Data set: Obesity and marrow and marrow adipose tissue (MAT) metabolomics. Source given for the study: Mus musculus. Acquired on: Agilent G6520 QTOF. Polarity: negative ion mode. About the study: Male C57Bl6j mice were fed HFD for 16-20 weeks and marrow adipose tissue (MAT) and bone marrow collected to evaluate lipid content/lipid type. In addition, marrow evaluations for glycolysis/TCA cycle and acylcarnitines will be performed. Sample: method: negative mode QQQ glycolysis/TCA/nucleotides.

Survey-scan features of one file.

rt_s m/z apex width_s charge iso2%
1917 257.929 5.8e2 16 - -
1917 470.250 4.5e2 7 - -
1918 472.247 5.0e2 33 - -
1919 335.903 5.2e2 29 - -
1919 329.093 4.6e2 26 - -
1919 233.060 3.7e2 16 - -
1919 130.087 3.2e2 9 - -
1919 211.930 2.9e2 7 - -
1920 289.908 7.1e2 15 - -
1920 529.292 5.8e2 42 - -
1920 488.279 5.4e2 11 - -
1921 290.910 5.7e2 16 - -
1921 294.887 4.6e2 6 - -
1921 248.043 3.8e2 17 - -
1921 309.100 3.7e2 19 - -
1923 198.952 5.9e2 15 - -
1924 352.861 4.4e2 6 - -
1924 402.998 4.4e2 21 - -
1924 198.954 4.0e2 9 - -
1925 463.266 5.6e2 10 - -
1927 494.969 7.3e2 8 - -
1927 980.016 5.6e2 6 - -
1927 119.033 4.4e2 6 - -
1929 341.033 3.6e2 14 - -
1930 345.089 4.7e2 16 - -
1931 348.874 4.8e2 30 - -
1932 297.154 7.3e2 14 - -
1932 330.977 7.3e2 26 - -
1932 472.249 4.4e2 15 - -
1932 280.982 4.3e2 35 - -
1933 412.824 3.8e2 20 - -
1934 249.112 8.9e2 20 - -
1934 489.280 7.3e2 43 - -
1934 180.989 4.9e2 23 - -
1934 474.840 4.9e2 18 - -
1934 372.132 3.3e2 8 - -
1934 517.283 3.3e2 9 - -
1935 164.837 5.3e2 7 - -
1935 433.295 4.1e2 8 - -
1935 371.865 3.5e2 13 - -
1935 337.894 3.2e2 5 - -
1936 265.148 6.2e2 30 - -
1936 274.051 6.0e2 37 - -
1937 330.982 5.6e2 13 - -
1938 515.281 5.7e2 36 - -
1939 337.901 5.3e2 18 - -
1939 470.261 5.1e2 9 - -
1939 119.030 4.5e2 9 - -
1939 294.889 4.4e2 5 - -
1939 153.869 3.9e2 13 - -
1939 395.870 3.3e2 8 - -
1940 130.992 4.9e2 15 - -
1940 442.865 3.7e2 12 - -
1941 241.218 4.5e2 9 - -
1941 462.258 3.3e2 6 - -
1942 314.905 5.5e2 44 - -
1942 488.287 4.0e2 6 - -
1943 270.900 7.2e2 29 - -
1943 211.931 3.6e2 11 - -
1944 330.919 7.1e2 13 - -
1944 486.250 4.3e2 30 - -
1944 332.918 4.3e2 18 - -
1945 164.838 6.9e2 7 - -
1946 309.102 3.9e2 9 - -
1946 253.019 3.2e2 7 - -
1947 365.888 6.7e2 38 - -
1947 176.047 6.3e2 12 - -
1948 352.858 6.7e2 24 - -
1948 339.032 6.6e2 34 - -
1948 470.261 5.1e2 9 - -
1948 430.837 2.7e2 9 - -
1949 311.907 7.4e2 39 - -
1949 235.920 3.8e2 12 - -
1950 395.866 3.2e2 12 - -
1951 380.975 5.3e2 15 - -
1951 316.063 3.4e2 6 - -
1952 199.805 6.4e2 36 - -
1952 513.292 3.5e2 8 - -
1953 168.991 6.3e2 7 - -
1953 261.058 5.6e2 15 - -
1953 130.992 5.3e2 17 - -
1953 486.247 5.0e2 9 - -
1954 290.905 6.4e2 36 - -
1954 335.903 6.0e2 45 - -
1954 338.899 4.2e2 6 - -
1955 289.910 8.7e2 35 - -
1955 198.951 5.4e2 17 - -
1955 253.025 4.5e2 10 - -
1956 249.110 8.9e2 12 - -
1956 503.277 4.8e2 7 - -
1956 488.271 4.7e2 15 - -
1956 585.346 3.5e2 20 - -
1959 136.891 5.6e2 47 - -
1959 346.876 5.1e2 11 - -
1959 250.036 4.0e2 12 - -
1960 313.908 3.0e2 6 - -
1961 345.092 5.2e2 35 - -
1961 275.107 4.0e2 10 - -
1962 502.257 4.1e2 8 - -
1963 173.957 7.2e2 36 - -
